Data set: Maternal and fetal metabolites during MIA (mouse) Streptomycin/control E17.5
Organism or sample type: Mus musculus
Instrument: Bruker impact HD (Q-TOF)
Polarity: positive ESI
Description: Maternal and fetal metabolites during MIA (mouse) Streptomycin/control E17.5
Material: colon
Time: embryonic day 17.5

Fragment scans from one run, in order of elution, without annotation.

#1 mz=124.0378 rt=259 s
strong (>30%): 124.0383
medium (5-30%): 117.9586 113.0217 90.9452

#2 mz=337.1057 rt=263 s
strong (>30%): 337.1033
medium (5-30%): 263.0744 196.1157 119.0860 319.0489 180.0996 293.0337 335.1245 224.0613 335.1849 203.1163 328.8895 319.3036 216.1271 272.1910 249.0194 144.0480 216.9217 327.6585 321.1748 334.1094 262.0536 283.1385 158.0313 158.0661 253.0064 294.0708 307.1407 146.9919 255.0659 267.0505 298.8887 312.1734 324.0378 271.1602 152.9196

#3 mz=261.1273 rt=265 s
strong (>30%): 261.1306
medium (5-30%): 158.1065 116.0192 171.0027 159.1039 243.0520 154.9953 186.9836 141.0717 157.0002 172.9423 255.0473 100.1098 115.0421 244.1051 95.0885 167.0546 215.1423 237.9451 238.0035 176.9443 251.0689 157.1052 167.0221 214.0901
weak (<5%): 106.0346 153.0330 217.0140 189.1833

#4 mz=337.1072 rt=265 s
strong (>30%): 337.1044
medium (5-30%): 195.0875 192.9995 97.0620 216.0356 216.0768 223.0668 287.0293 131.0043 335.2374 335.2728 244.0704 136.0634 332.2198 199.0710 243.0412 290.9796 296.0787 313.9476 327.1109 169.0189 173.1142 285.0979 229.9577 241.1042 286.9558 335.1659

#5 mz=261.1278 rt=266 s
strong (>30%): 261.1317
medium (5-30%): 158.1015 245.9763 159.1027 240.0137 131.0513 132.0085 244.1047 244.0594 160.1038 216.1369 84.0801 116.0180 166.0835 116.0640 159.0096 191.0854 224.0520 239.0401 115.0570 246.1052 254.0455 153.0076 218.9445 181.1071 211.0087 245.0903
weak (<5%): 114.1487

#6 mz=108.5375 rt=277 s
strong (>30%): 98.5124
medium (5-30%): 97.5174 106.5202 96.0033 75.1698 96.1208

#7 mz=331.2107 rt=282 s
strong (>30%): 331.2108
medium (5-30%): 149.0564 329.1887 203.1392 297.0547 286.9529 164.0766 268.0576 329.1254 271.1277 230.0915 287.0343 162.9706 235.0971 109.1040 213.9561 311.2290 155.0624
weak (<5%): 188.0293 213.1402 277.1836 233.0189 310.9545 185.0333 254.0316 329.2195 197.0173 210.0869 132.0831 232.9293 301.0977 133.0611 223.0069 191.0687 202.0828

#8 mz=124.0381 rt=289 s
strong (>30%): 124.0397
medium (5-30%): 84.9613 111.9949 114.9672

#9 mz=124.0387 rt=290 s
strong (>30%): 124.0384
medium (5-30%): 80.0500

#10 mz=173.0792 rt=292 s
strong (>30%): 173.0797 150.0157
medium (5-30%): 102.9723 132.0046 130.0387 169.9914 84.9601 155.9765 90.9027 161.0483 122.0237

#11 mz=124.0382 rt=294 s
strong (>30%): 124.0408 80.0498
medium (5-30%): 97.0302 84.9620 96.0454

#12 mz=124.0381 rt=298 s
strong (>30%): 124.0412
medium (5-30%): 121.0347 80.0534

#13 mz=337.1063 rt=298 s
strong (>30%): 337.1039
medium (5-30%): 296.1470 331.2148 291.0579 154.9947 301.2452 214.0215 317.1754 266.0774 258.9088 277.0669 278.1034 277.1392 293.0848 158.9808 307.1375 95.0512 158.9983 239.1793 188.8777 262.9939 331.0579
weak (<5%): 79.0574 202.0448 162.0408 290.9092 295.1244

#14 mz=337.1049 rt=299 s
strong (>30%): 337.1080
medium (5-30%): 290.0545 275.0796 292.1019 169.0800 269.0604 177.0138 331.2247 230.0560 197.0189 257.1625 306.0930 243.0098 319.2838 186.0929 220.9684 221.1228 194.0901 238.1279 335.2521 266.0554 120.0840 145.0095
weak (<5%): 167.0231

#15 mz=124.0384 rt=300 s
strong (>30%): 124.0371 80.0508

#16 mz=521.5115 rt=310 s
strong (>30%): 383.1498 507.5021 384.1515
medium (5-30%): 498.4945 121.0274 247.0819 323.1287 351.1188 320.6595 185.0594 467.0272 336.1069 519.2904 488.0976 519.0020 251.0720 339.1236 514.6924 262.1033 275.0755 383.0739 500.9868 450.0847 459.9380 482.2860 519.7487 184.9482 218.0992 376.4586 518.2875 297.1072 383.9900 417.0031 494.5594 519.5220 150.0906

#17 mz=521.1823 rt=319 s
strong (>30%): 383.1522 121.0290
medium (5-30%): 384.1552 521.1794 498.4924 507.5063 319.1146 366.2190 368.1334 457.4470 323.1312 244.1455 517.8795 386.9274 307.0900 247.0699 329.7262 499.1452 184.0712 428.0969 486.3178 415.8958 469.3248 285.0737 504.2826 180.9200 252.1300 351.1432 505.0803 518.3450 229.0083 239.9800 375.8907 407.9534 143.0877 244.0487

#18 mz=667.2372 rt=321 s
strong (>30%): 667.2369
medium (5-30%): 454.0759 436.0768 323.0281 349.1392 442.1615 320.0545 381.1403 399.1668 457.2232 446.9651 622.0515 191.0688 623.2014 187.1021 345.0897 426.1157 183.1500 362.3472 415.1138 470.2793 525.2678 205.0422 216.0980 427.1778 452.9550 460.9251 472.6515 184.0732 307.0958 393.9468 495.1002 665.2237 167.0857 267.0852 348.1614

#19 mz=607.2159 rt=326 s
strong (>30%): 607.2144
medium (5-30%): 605.2065 410.1348 351.1263 604.3272 222.0935 549.5139
weak (<5%): 130.1094 168.1044 411.1282 371.7627 514.0859 120.0792 421.2943 441.4742 448.9464 480.2237 171.1747 586.0956 224.1409 259.0916 344.1495 411.0580 426.2544 599.4985 127.0997 136.0816 341.8817 431.7930 539.8367 135.0042 423.4681 451.9954 503.1866 148.9922 267.1580

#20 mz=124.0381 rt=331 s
strong (>30%): 124.0407
medium (5-30%): 113.0159 88.0260 84.9592

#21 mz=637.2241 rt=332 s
strong (>30%): 637.2264
medium (5-30%): 293.2179 309.0979 363.1340 440.1500 441.1437 440.1226 618.3055 424.9710 624.6121 173.0783 334.1146 175.1039 275.1945 286.1834 325.1451 533.0478 120.0818 470.8334 172.0562 436.8917 323.0467 633.9990 294.1926 462.3985 142.0295 623.5069 147.0665 298.1178 396.4349 443.1822 455.1764 561.0275 566.6606 291.0431 590.1119

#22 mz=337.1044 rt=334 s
strong (>30%): 337.1053
medium (5-30%): 335.2226 149.0639 233.0937 228.1475 306.1201 315.2288 192.9783 187.1458 302.2154 335.1546 317.1860 170.0613 215.1409 264.0198 201.1131 232.0249 267.1237 299.1951 86.0423 331.2231 216.1890
weak (<5%): 274.9280 257.0317 283.0573 326.1122 332.2156 265.0149

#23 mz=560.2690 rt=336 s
strong (>30%): 560.2625 557.2491
medium (5-30%): 524.2450 201.1301 458.0820 109.1024 133.0286 356.0457 540.2816 249.1810 402.1172 389.1546 456.1878 486.9281 217.0884 149.0144 207.1364 321.0229 331.0887 127.0879 455.6655 465.0468 181.0470 293.2265 447.6646 173.0623 334.9865 339.1296 401.1672 504.2143 99.8713 254.8163 284.2614 498.1068 557.3231 326.0106

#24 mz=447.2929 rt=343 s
strong (>30%): 447.2953
weak (<5%): 428.1382 445.2831 429.2964 320.9996 131.0611 193.1217 401.0154 445.2088 328.9416 411.3735 143.0883 223.1210 151.0764 184.9385 202.9566 255.1401 310.9649 322.8564 408.1356 391.0776 248.9605 386.9647 149.0252 164.1152 210.9463 283.2428 300.7731 315.1526 316.1248 331.2208 353.0342 382.0701 413.2541 135.0786 143.0143

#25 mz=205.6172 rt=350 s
strong (>30%): 203.1116 194.1078
medium (5-30%): 185.1015 143.0547 194.0416 160.0766 193.0867 95.0838 96.0918 119.0172 144.0024 178.0244 183.1507 168.0976 167.0397 135.1161 138.1301 191.1358 159.0701 187.0681 119.0886 202.9927 95.0495 163.9406 100.9912
weak (<5%): 106.0769 174.8103 175.1997

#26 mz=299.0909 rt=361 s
strong (>30%): 299.0902
medium (5-30%): 284.0688 297.2447 254.9815 168.0527 285.0734 213.0474 153.0713 243.0973 246.1246 259.0208 99.9863 173.1411 228.0932 129.9708 281.1716 297.1682 186.0025 238.0718 142.9928
weak (<5%): 162.0118 167.9921 185.0660 175.1497 197.0531 227.0697 242.0576 256.0796 173.0675 105.0713 269.0555

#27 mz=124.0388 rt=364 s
strong (>30%): 124.0388
medium (5-30%): 77.2142 100.6819

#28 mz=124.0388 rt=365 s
strong (>30%): 124.0423
medium (5-30%): 106.0283 84.9602

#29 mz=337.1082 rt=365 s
strong (>30%): 337.1067
medium (5-30%): 135.1232 168.9863 150.1009 318.0652 299.2055 95.0882 85.0658 256.9777 306.1387 332.2169 189.0217 327.1452 279.0901 161.1425 109.0583 176.9347 179.1719 192.9856 184.9866 237.1021 310.9484 317.2460 115.0604 149.1378 317.2178 330.1843 245.1586 309.1375 311.1837 264.8764 271.2154 173.1307 149.0106 159.0823 196.1254

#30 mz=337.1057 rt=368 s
strong (>30%): 337.1052
medium (5-30%): 335.2214 148.0471 299.1528 302.1151 112.0238 144.0834 99.9886 219.1385 308.9891 326.9850 263.0026 281.9488 121.0421 228.0546
weak (<5%): 105.0702 235.0474 320.2373 161.1008 173.1378 149.1394 224.1175 281.0035 200.9515 225.9933 310.8937 317.2036 141.0499 143.0019 225.0324 259.0728 287.2219 307.0625 335.1111 150.0732 237.0941

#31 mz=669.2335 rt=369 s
strong (>30%): 351.1208 352.1227 319.0993
medium (5-30%): 320.1045 291.0940 309.1109 321.0970 324.9923 627.3366 485.7046 151.0737 662.1403 198.9083 407.4625 503.3997 262.0106 623.8397 563.9847 263.9561 377.0659 656.1454 277.0148 667.3955 161.0679 369.1310 490.1745 575.0913 201.0467 411.0096 230.2509 490.1392 513.2043 561.3088 273.0502 163.0261 195.0789

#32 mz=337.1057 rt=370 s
strong (>30%): 337.1037 335.2184
medium (5-30%): 198.9642 221.1215 277.1782 93.0723 157.1007 183.0015 245.2739 149.0144 124.0780 279.1240 335.1342 79.0364 319.2755 266.0187 311.9938 135.0829 269.1446 312.1713 331.1808 222.1071 189.1631 263.0060 266.8864 318.0349 244.8822 266.9548 283.0230 317.1511 335.2516 246.1465 317.2073 319.1985 175.9766

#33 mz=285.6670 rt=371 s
strong (>30%): 233.1310 224.1254 272.1579 215.1207
medium (5-30%): 260.1473 206.1116 242.1327 263.1538 254.1453 274.1622 185.0873 262.8762 183.1112 253.1132 98.9763 269.1036 135.1173 235.8418 274.1109 95.0901 161.0662 181.0894 191.1083 224.0931 271.1347 251.8467 275.1394 283.1260 217.0814

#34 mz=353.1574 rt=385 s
strong (>30%): 330.0432 351.1777 149.0942 175.9659 312.9898 316.6570 143.0007 310.1545 248.9451 245.9797 187.8013 319.6715 333.6594 167.0750 176.9517 224.9137 301.1305 315.1869 321.9853 295.8597 351.2192 252.8849 338.2153 339.2222 265.1797 331.2214 177.1298 307.1218 93.0306 191.0220 334.2085
medium (5-30%): 350.9938 283.0260

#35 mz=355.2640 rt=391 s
strong (>30%): 355.2594 213.1647
medium (5-30%): 239.1812 261.1835 353.2253 105.0692 159.1192 187.1512 186.1409 301.1984 353.1609 336.7013 263.1976 133.1014 258.9207 146.0105 199.1565 322.0291 319.1925 342.1387 78.0454 160.1293 264.1877 291.1520 129.0770 254.2023 182.1580 312.9916 143.0914 248.1449 337.2252 237.1786 118.0709 189.1140 200.0387 239.1537

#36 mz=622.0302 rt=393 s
strong (>30%): 622.0312
medium (5-30%): 477.9895 558.0207 540.0135 267.9460 245.9333 331.9653
weak (<5%): 311.9514 393.9637 475.9944 371.9689 620.3618 530.9836 269.9405 619.3303 147.0802 287.9535 429.2396 207.9837 217.1301 452.9657 541.0157 549.0148 583.1901 242.9357 246.9374 302.3628 167.1062 392.8691 457.1770 264.9334 206.9769 224.9608 238.9793 254.9307 290.9247

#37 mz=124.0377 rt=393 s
strong (>30%): 124.0416
medium (5-30%): 94.0225 108.0119 82.0649 84.9581 78.0310

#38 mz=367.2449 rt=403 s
strong (>30%): 367.2480
medium (5-30%): 365.1409 348.1757 189.1628 358.0193 344.0718 253.0655 267.1890 142.1342 326.1768 265.1540 170.0287 151.0321 203.0331 329.2474 300.2708 154.8874 197.9005 216.0744 241.9344 245.9338 319.2110 339.2171 125.0993 252.0470
weak (<5%): 299.0789 359.2485 235.0027 334.3016 347.3091 350.9441 323.0987

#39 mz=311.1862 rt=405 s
strong (>30%): 311.1843 209.1211 237.1103 255.1226 238.1175
medium (5-30%): 181.0533 153.0589 293.2021 125.0606 233.1121 273.1649 191.1104 201.1001 234.1537 263.1725 278.1869 136.1216 143.1059 259.2191 197.0416 294.9977 97.0633 152.9861 184.0779 230.7424 293.1105 111.0441 133.1012 227.0622 249.1868 241.2007 293.1448 237.1414 250.0327 277.2196 148.0785

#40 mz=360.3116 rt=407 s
strong (>30%): 360.3093 270.2778
medium (5-30%): 117.0548 358.2075 155.1065 171.0997 229.0824 271.2843 295.2244 331.2255 325.2209 336.1190 179.1801 176.1449 212.1500 322.0516 112.9343 184.0699 203.0625 303.7517 309.2177 323.2084 99.0434 157.1057 338.0130 125.0909 151.1124 208.2528 243.1209 288.9216 291.2484 303.9735 309.2548 317.9661 332.1373 339.2198
